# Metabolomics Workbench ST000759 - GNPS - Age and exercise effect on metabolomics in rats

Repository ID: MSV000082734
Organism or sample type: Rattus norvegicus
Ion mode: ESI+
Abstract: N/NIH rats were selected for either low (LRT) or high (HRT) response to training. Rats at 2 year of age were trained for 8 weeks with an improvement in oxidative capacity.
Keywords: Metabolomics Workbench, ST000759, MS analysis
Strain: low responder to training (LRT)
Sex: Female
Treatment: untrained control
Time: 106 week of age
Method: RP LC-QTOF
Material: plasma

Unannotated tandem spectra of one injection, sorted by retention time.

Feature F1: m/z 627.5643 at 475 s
59.0630(0.182)|236.1502(0.043)|237.1140(0.057)|265.2677(0.060)|282.2804(0.070)|283.2685(0.031)|301.2909(0.096)|339.2935(0.119)|413.2676(0.269)|414.2767(0.075)|592.5359(0.090)|609.5236(0.023)|609.6057(1.000)|627.5684(0.703)

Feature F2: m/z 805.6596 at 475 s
146.9829(0.029)|184.0730(0.088)|185.0735(0.039)|413.2668(0.155)|414.2690(0.351)|415.2748(0.191)|577.5120(0.040)|578.5211(0.052)|622.4822(0.111)|745.4606(0.055)|746.4832(0.130)|746.5903(0.041)|762.5518(0.051)|805.6588(1.000)

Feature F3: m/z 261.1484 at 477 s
98.9779(0.931)|99.9770(0.292)|122.9907(0.243)|140.0005(0.260)|141.0407(0.478)|160.0331(0.185)|161.1330(0.186)|201.0709(0.104)|201.0979(1.000)

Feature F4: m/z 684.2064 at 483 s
147.0651(0.016)|207.0316(0.028)|221.0831(0.063)|266.9991(0.027)|281.0506(0.034)|295.1016(0.015)|324.9866(0.009)|341.0184(0.210)|355.0692(0.130)|400.9866(0.026)|429.0885(0.305)|445.1218(0.008)|489.0549(0.015)|684.2022(1.000)

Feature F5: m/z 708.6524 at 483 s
88.0757(0.014)|88.1128(0.434)|100.1132(0.014)|191.1075(0.010)|439.2076(0.011)|495.2740(0.018)|551.3292(0.042)|603.5838(0.013)|607.3820(0.009)|607.3972(0.034)|663.4504(0.147)|664.5750(0.014)|691.5040(0.009)|708.6459(1.000)

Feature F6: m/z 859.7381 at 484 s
184.0719(0.134)|676.5400(0.031)|758.5543(0.012)|758.5773(0.018)|764.5054(0.020)|782.6680(0.014)|783.6957(0.010)|800.5258(0.013)|801.6796(1.000)|801.7438(0.014)|859.7287(0.302)

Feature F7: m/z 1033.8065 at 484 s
413.2650(0.272)|642.5785(0.025)|643.5262(1.000)|1033.8022(0.406)

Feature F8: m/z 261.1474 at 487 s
98.9767(1.000)|99.9790(0.626)|141.0071(0.546)|141.0400(0.172)|159.0272(0.226)|159.0349(0.113)|160.0309(0.226)|160.0451(0.226)|201.0304(0.338)|201.0589(0.254)|201.0745(0.169)|202.1025(0.170)|202.1216(0.254)|226.1704(0.269)

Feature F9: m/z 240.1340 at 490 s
84.0864(0.026)|85.0403(0.284)|127.0869(0.606)|153.0949(0.039)|155.1191(0.032)|179.9906(0.077)|180.9709(0.043)|195.1168(0.067)|196.1463(0.027)|198.0851(0.150)|198.1168(0.101)|205.0794(0.037)|223.1216(0.071)|240.1351(1.000)

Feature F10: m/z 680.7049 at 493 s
88.1134(0.024)|439.2105(0.035)|495.2656(0.163)|551.3309(0.216)|607.3929(0.312)|617.6013(0.014)|617.6303(0.015)|662.6373(0.015)|663.4543(1.000)|680.6986(0.162)

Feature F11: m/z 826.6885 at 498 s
184.0726(0.217)|436.3433(0.029)|529.3923(0.011)|553.3896(0.027)|575.5025(0.047)|654.6188(0.113)|766.5994(0.014)|767.6046(0.025)|778.6068(0.227)|779.6039(0.012)|797.1425(0.013)|808.7286(0.011)|809.6293(0.058)|815.7034(1.000)

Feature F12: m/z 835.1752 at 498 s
184.0726(0.013)|519.3657(0.009)|614.6208(0.020)|615.6288(0.011)|632.6351(0.033)|633.6381(0.021)|776.5885(0.010)|794.5704(0.013)|805.6388(0.053)|832.5789(0.013)|835.1744(1.000)

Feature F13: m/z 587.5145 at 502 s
59.0622(0.187)|177.1151(0.010)|199.1711(0.007)|264.2628(0.013)|265.2721(0.048)|314.2695(0.013)|398.3903(0.010)|476.3026(0.011)|552.5048(0.102)|587.5176(1.000)

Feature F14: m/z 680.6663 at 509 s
59.0631(0.041)|383.3161(0.016)|439.1997(0.035)|495.2653(0.134)|519.4355(0.027)|551.3301(0.191)|603.5419(0.018)|604.6054(0.027)|607.3918(0.268)|645.5884(0.040)|662.6490(0.032)|662.6669(0.032)|663.4542(1.000)|680.6622(0.575)

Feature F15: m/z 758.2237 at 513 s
147.0645(0.017)|184.0722(0.014)|207.0310(0.015)|221.0838(0.033)|266.9991(0.009)|281.0513(0.172)|295.1033(0.009)|326.9657(0.013)|341.0184(0.078)|355.0691(0.056)|415.0367(0.057)|429.0889(0.089)|503.1079(0.131)|758.2226(1.000)

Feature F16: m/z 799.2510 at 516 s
59.0622(0.070)|149.0211(0.046)|167.0315(0.011)|184.0722(0.038)|279.1572(0.018)|280.1667(0.013)|391.2856(0.153)|392.2883(0.098)|736.1239(0.011)|739.2449(0.012)|769.1304(0.011)|781.0747(0.012)|782.5680(0.014)|799.2499(1.000)

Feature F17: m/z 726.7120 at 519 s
59.0625(0.071)|88.1129(0.189)|89.1163(0.017)|235.0980(0.012)|265.2686(0.008)|453.3607(0.010)|621.6326(0.024)|650.6426(0.009)|664.6335(0.010)|668.6399(0.010)|668.6646(0.014)|691.5958(0.011)|709.6192(0.019)|726.7053(1.000)

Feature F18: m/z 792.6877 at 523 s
88.1127(0.178)|184.0743(0.016)|310.2976(0.006)|334.3047(0.006)|385.2726(0.019)|493.3795(0.007)|495.4273(0.005)|519.4119(0.012)|603.5251(0.006)|605.5526(0.018)|732.5176(0.009)|774.5514(0.011)|792.6820(1.000)

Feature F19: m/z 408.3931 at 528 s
57.0737(0.019)|71.0865(0.031)|113.1323(0.031)|121.0291(0.011)|149.0226(1.000)|167.0324(0.126)|195.1273(0.013)|261.1464(0.025)|279.1611(0.116)|391.2861(0.477)

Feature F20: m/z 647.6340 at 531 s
291.1156(0.057)|332.3199(0.085)|347.1754(0.095)|360.3523(0.099)|385.2301(0.048)|441.2923(0.208)|591.3885(0.044)|591.4122(0.042)|612.5953(1.000)

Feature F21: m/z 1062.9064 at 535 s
413.2654(0.092)|672.6250(1.000)|806.5753(0.012)|1002.6763(0.012)|1045.7991(0.010)|1062.9012(0.630)

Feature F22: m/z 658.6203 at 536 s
165.0899(0.043)|230.2476(0.252)|262.2559(0.018)|264.2703(0.049)|282.2806(0.014)|311.0408(0.015)|384.3496(0.012)|440.3818(0.012)|441.3884(0.018)|623.4166(0.011)|623.5877(0.023)|640.6398(0.026)|641.4301(0.014)|658.6196(1.000)

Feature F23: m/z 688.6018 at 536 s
88.1122(0.011)|89.0614(0.027)|133.0861(0.037)|177.1106(0.025)|265.1608(0.016)|369.3495(0.041)|397.2292(0.019)|459.2753(0.020)|483.3814(0.010)|503.3019(0.165)|653.4756(0.016)|671.4811(0.015)|671.5026(0.025)|688.6113(1.000)

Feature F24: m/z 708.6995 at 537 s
59.0622(0.070)|88.1129(0.035)|411.3444(0.042)|435.3456(0.075)|437.3604(0.030)|463.3784(0.044)|521.4595(0.056)|549.4891(0.068)|631.5372(0.038)|632.6481(0.028)|663.4686(0.032)|673.6457(0.041)|690.6744(0.032)|708.6964(1.000)

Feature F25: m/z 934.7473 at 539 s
277.2149(0.024)|573.4858(0.023)|589.4844(0.168)|599.5071(0.025)|601.5213(0.021)|603.5367(0.020)|615.5002(0.061)|623.5055(0.062)|635.4673(0.020)|637.4853(0.044)|661.4825(0.054)|899.7252(0.046)|917.7222(0.305)|934.7452(1.000)

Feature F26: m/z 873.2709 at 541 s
59.0631(0.051)|184.0724(0.040)|603.5338(0.007)|613.4949(0.007)|615.4998(0.007)|786.6028(0.037)|855.7095(0.008)|855.7384(0.008)|870.5065(0.011)|873.2646(1.000)

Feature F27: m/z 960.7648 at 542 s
88.1134(0.105)|599.5032(0.270)|615.4951(0.721)|623.5073(0.118)|625.5168(0.183)|649.5235(0.300)|661.4887(0.127)|663.5028(0.248)|704.4886(0.079)|873.6984(0.175)|873.7261(0.098)|925.7312(0.545)|925.8000(0.082)|943.7465(1.000)

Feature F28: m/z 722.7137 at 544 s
59.0627(0.089)|263.2347(0.015)|425.3642(0.177)|449.3633(0.183)|463.3797(0.025)|477.3922(0.015)|547.4717(0.025)|561.4925(0.019)|575.5005(0.187)|628.6457(0.014)|646.6496(0.020)|704.6783(0.036)|705.5767(0.015)|722.7125(1.000)

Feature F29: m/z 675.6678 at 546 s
360.3525(0.205)|640.6291(1.000)|658.6411(0.022)|675.6677(0.116)

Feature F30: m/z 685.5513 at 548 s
369.3520(0.768)|383.3181(0.225)|384.3114(0.271)|411.3470(0.143)|412.3508(0.459)|439.3778(0.235)|440.3799(0.672)|467.4111(0.452)|468.4156(1.000)|495.4502(0.173)|496.4333(0.144)|524.4720(0.367)|552.5070(0.467)|680.6193(0.273)
